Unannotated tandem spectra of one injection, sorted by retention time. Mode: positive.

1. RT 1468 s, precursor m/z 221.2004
> 25 %: 161.1462; 203.0728. ≤ 25 %: 123.1345; 162.0676; 163.1837; 164.0020; 165.0267; 179.0930; 193.2265; 204.1488.

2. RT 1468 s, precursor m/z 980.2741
> 25 %: 149.0447; 221.0841; 225.0428; 281.0508; 299.0615; 341.0173; 342.0177; 355.0696; 356.0699; 359.0282.

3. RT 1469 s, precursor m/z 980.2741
> 25 %: 149.0447; 221.0841; 225.0428; 239.0947; 281.0508; 299.0614; 341.0173; 355.0696; 359.0281; 415.0362.

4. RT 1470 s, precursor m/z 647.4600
> 25 %: 441.3248; 591.4420. ≤ 25 %: 347.1927; 385.2376.

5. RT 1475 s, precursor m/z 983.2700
> 25 %: 149.0446; 221.0840; 225.0426; 281.0510; 282.0511; 299.0614; 341.0171; 355.0696; 356.0692; 359.0273.

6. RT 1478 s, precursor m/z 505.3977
> 25 %: 487.2645; 496.9406. ≤ 25 %: 281.0452; 417.2291; 445.2802; 446.3538; 447.2328; 448.4675; 469.3763; 488.3083.

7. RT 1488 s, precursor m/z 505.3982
> 25 %: 487.5846; 497.0477. ≤ 25 %: 253.1429; 417.3276; 429.4227; 445.4242; 447.3002; 448.5493; 469.4922; 488.4983.

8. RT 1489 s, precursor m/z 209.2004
> 25 %: 148.9920; 152.1386; 166.8844; 191.0286. ≤ 25 %: 100.0551; 124.1109; 139.1365; 153.0260; 181.2075; 192.2408.

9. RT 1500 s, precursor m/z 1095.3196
> 25 %: 751.6541; 788.6721; 789.7648; 815.8837; 1076.8456; 1077.9821; 1079.0382. ≤ 25 %: 311.3242; 481.2999; 995.6196.

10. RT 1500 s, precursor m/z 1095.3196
> 25 %: 105.0124; 155.8156; 182.9397; 212.1437; 302.1714; 322.9222; 444.5449; 782.2384; 851.5654.

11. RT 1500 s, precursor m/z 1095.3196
> 25 %: 787.6245; 1035.9615; 1075.8297; 1077.5112. ≤ 25 %: 430.2886; 750.6016; 785.2289; 1035.2756; 1036.7567; 1078.2352.

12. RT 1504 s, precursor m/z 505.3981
> 25 %: 487.4704; 488.4011; 496.9323; 497.5479. ≤ 25 %: 253.0724; 431.3500; 445.3410; 447.2754; 470.2010; 496.1997.

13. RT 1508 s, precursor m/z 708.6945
> 25 %: 632.6538; 650.6601; 690.6980. ≤ 25 %: 411.4609; 649.0384; 651.7064; 663.4690; 673.6490; 691.5672.

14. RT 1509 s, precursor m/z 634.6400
> 25 %: 264.2683; 265.2715; 266.2786. ≤ 25 %: 252.2684; 253.2719; 282.2789; 283.2820; 284.2858; 368.3884; 616.6364.

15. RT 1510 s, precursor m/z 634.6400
> 25 %: 264.2639; 265.2634; 615.7171; 616.6448. ≤ 25 %: 266.2390; 282.2426; 283.2766; 369.3966; 603.6703; 604.6682.

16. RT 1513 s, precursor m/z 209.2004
> 25 %: 149.0034; 167.1599; 182.2319; 191.0594. ≤ 25 %: 100.1335; 124.1558; 139.0941; 153.1748; 181.2081; 192.1677.

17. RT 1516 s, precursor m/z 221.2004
> 25 %: 160.9848; 175.2000; 193.0358; 203.1984. ≤ 25 %: 123.1295; 150.1686; 151.1498; 162.0653; 163.0285; 165.1081.

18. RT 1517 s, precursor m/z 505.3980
> 25 %: 445.2895; 487.5070; 488.4287; 496.8787. ≤ 25 %: 253.2234; 283.1753; 417.3575; 447.3840; 469.4717; 489.2296.

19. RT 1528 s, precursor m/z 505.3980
> 25 %: 445.3567; 447.2452; 487.4536; 488.3086; 496.8481; 497.4880; 505.3957. ≤ 25 %: 463.4366; 469.3202; 486.8246.

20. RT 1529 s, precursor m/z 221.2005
> 25 %: 161.0521; 175.0576; 193.0605; 203.0730. ≤ 25 %: 162.0365; 163.0466; 164.0932; 179.0958; 179.9524; 204.2126.

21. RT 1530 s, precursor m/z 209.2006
> 25 %: 148.9671; 152.0379; 167.0874; 182.2230; 190.9875. ≤ 25 %: 124.0011; 139.1192; 153.1068; 166.0847; 192.1017.

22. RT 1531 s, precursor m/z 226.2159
> 25 %: 166.0552; 167.0866. ≤ 25 %: 122.1449; 123.0323; 141.0694; 150.0746; 168.1427; 184.1268; 208.1313; 209.1104.

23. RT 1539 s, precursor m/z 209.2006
> 25 %: 148.9772; 152.1989; 167.0456; 182.1810; 190.9934. ≤ 25 %: 121.1186; 124.1067; 139.0413; 163.1061; 192.1693.

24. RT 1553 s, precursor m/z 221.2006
> 25 %: 161.0268; 162.0285; 203.1224; 204.2009. ≤ 25 %: 133.1230; 136.1328; 165.1373; 177.0535; 179.1026; 192.8924.

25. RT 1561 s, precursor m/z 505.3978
> 25 %: 445.2214; 487.3727; 488.3975; 496.8650. ≤ 25 %: 252.9988; 281.0395; 417.2962; 447.4244; 469.4167; 497.5502.

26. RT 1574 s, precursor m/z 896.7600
> 25 %: 597.8912; 598.7318; 599.6094; 600.5554; 878.9606; 879.6819. ≤ 25 %: 596.7669; 601.5217; 860.8065; 861.8138.

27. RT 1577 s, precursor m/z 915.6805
> 25 %: 469.4051; 600.5579; 604.5759; 635.4374; 637.5270; 897.1813; 897.8613; 898.8221. ≤ 25 %: 603.4570; 617.5191.

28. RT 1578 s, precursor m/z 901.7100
> 25 %: 619.6038; 620.5967; 621.5154; 622.4528. ≤ 25 %: 598.5558; 600.5848; 623.3892.

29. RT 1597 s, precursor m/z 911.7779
> 25 %: 210.2641; 291.2311; 802.2607.

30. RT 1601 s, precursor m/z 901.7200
> 25 %: 621.6127. ≤ 25 %: 599.6187; 619.6705; 622.5270; 623.5476; 883.8858.

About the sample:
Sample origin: Homo sapiens
Instrument: LTQ Velos ETD
Material: blood plasma
Clinical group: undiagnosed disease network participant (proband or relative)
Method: LC-MS/MS lipidomics positive mode
Title: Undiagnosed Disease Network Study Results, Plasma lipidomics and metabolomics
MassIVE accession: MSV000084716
